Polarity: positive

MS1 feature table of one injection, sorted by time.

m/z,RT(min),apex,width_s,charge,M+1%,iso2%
379.039,0.24,7.3e4,11,-,-,-
380.032,0.33,1.5e5,7,-,-,-
810.399,0.46,4.9e4,35,-,-,-
380.032,0.54,1.4e5,11,-,-,-
235.180,0.57,3.4e5,13,-,-,-
379.039,0.67,7.5e4,49,-,-,-
235.180,0.73,2.9e5,9,1,21,-
380.032,0.76,1.6e5,15,-,-,-
235.180,0.79,3.2e5,23,1,19,-
376.043,0.79,5.6e4,9,-,-,-
810.399,1.00,6.5e4,41,-,-,-
380.032,1.11,1.6e5,16,-,-,-
376.042,1.44,4.8e4,13,-,-,-
235.180,1.47,3.2e5,31,1,19,-
379.038,1.47,6.9e4,26,-,-,-
235.180,1.85,3.0e5,24,1,21,-
377.041,2.01,7.6e4,11,-,-,-
810.399,2.01,5.5e4,26,-,-,-
235.180,2.10,2.8e5,31,-,-,-
236.184,2.34,5.9e4,34,-,-,-
376.044,2.37,4.8e4,8,-,-,-
380.032,2.53,1.6e5,73,-,-,-
376.044,2.53,5.9e4,7,-,-,-
236.184,2.63,5.2e4,8,-,-,-
235.181,2.75,2.8e5,7,1,21,-
376.038,2.78,5.9e5,84,1,16,94
380.032,2.78,1.6e5,23,1,17,11
236.184,2.91,5.4e4,12,-,-,-
810.399,2.94,5.4e4,21,-,-,-
235.181,3.00,3.1e5,10,1,18,-
376.043,3.00,5.8e4,25,-,-,-
380.032,3.13,1.2e5,17,-,-,-
376.043,3.38,5.7e4,7,-,-,-
235.180,3.51,3.3e5,34,-,-,-
376.038,3.68,5.8e5,107,-,-,-
378.035,3.68,5.4e5,21,1,14,29
235.181,3.68,3.3e5,13,1,20,-
378.035,3.84,4.5e5,8,-,-,-
235.180,4.02,3.1e5,33,-,-,-
810.399,4.13,5.5e4,47,-,-,-
236.184,4.32,6.2e4,25,-,-,-
378.035,4.50,5.1e5,40,-,-,-
236.184,4.50,6.4e4,26,-,-,-
376.038,4.78,5.8e5,26,-,-,-
380.032,4.78,1.6e5,32,-,-,-
379.038,4.78,7.1e4,56,-,-,-
236.184,4.88,6.0e4,16,-,-,-
810.399,5.15,5.8e4,15,-,-,-
376.038,5.37,6.0e5,24,-,-,-
378.035,5.37,5.8e5,60,1,13,-
235.180,5.37,3.9e5,23,1,16,-
308.001,5.37,4.6e4,59,-,-,-
236.184,5.47,7.8e4,15,-,-,-
376.038,5.69,7.2e5,35,-,-,-
378.035,5.69,6.3e5,27,-,-,-
380.032,5.69,2.0e5,54,-,-,-
308.001,5.69,5.0e4,32,1,13,79
236.184,5.71,7.4e4,19,-,-,-
380.032,5.80,1.5e5,5,-,-,-
376.042,5.80,5.3e4,11,-,-,-
235.180,5.98,3.3e5,27,1,2,-
378.035,6.04,5.9e5,8,-,-,-
235.165,6.21,2.9e6,8,1,14,-
352.244,6.21,2.6e6,6,-,-,-
469.322,6.21,9.0e5,10,-,-,-
586.401,6.21,7.2e5,6,-,-,-
235.162,6.21,4.1e5,6,-,-,-
1495.706,6.21,1.1e5,14,-,-,-
394.333,6.21,8.2e4,12,-,-,-
118.085,6.21,5.4e4,6,-,-,-
118.086,6.28,1.0e5,8,-,-,-
360.149,6.34,1.2e5,6,-,-,-
609.280,6.34,7.1e4,8,-,-,-
702.265,6.38,9.4e4,6,-,-,-
667.228,6.41,4.6e4,13,-,-,-
233.149,6.43,9.0e4,9,-,-,-
620.238,6.43,7.5e4,9,-,-,-
231.133,6.43,7.2e4,9,-,-,-
458.186,6.46,8.1e5,13,1,26,-
231.134,6.46,3.5e5,6,-,-,-
800.301,6.46,1.5e5,13,1,27,-
458.181,6.46,1.3e5,13,-,-,-
1142.415,6.46,7.4e4,11,-,-,-
157.096,6.46,5.0e4,11,-,-,-
157.097,6.51,3.3e5,11,1,10,-
325.113,6.53,4.0e5,18,1,9,-
649.217,6.53,1.1e5,11,-,-,-
487.165,6.53,7.7e4,11,-,-,-
378.034,6.53,5.3e4,9,-,-,-
685.239,6.59,1.6e5,16,1,23,-
1027.354,6.59,5.6e4,18,-,-,-
1044.381,6.59,5.6e4,15,1,37,-
543.132,6.65,1.8e5,12,1,24,-
1065.310,6.65,6.5e4,15,1,42,-
360.150,6.68,2.4e5,15,1,15,-
702.265,6.68,1.9e5,19,1,24,-
629.239,6.68,1.9e5,8,-,-,-
522.202,6.68,1.1e5,13,1,18,-
723.194,6.73,2.3e5,19,1,31,-
381.079,6.75,3.3e5,19,-,-,-
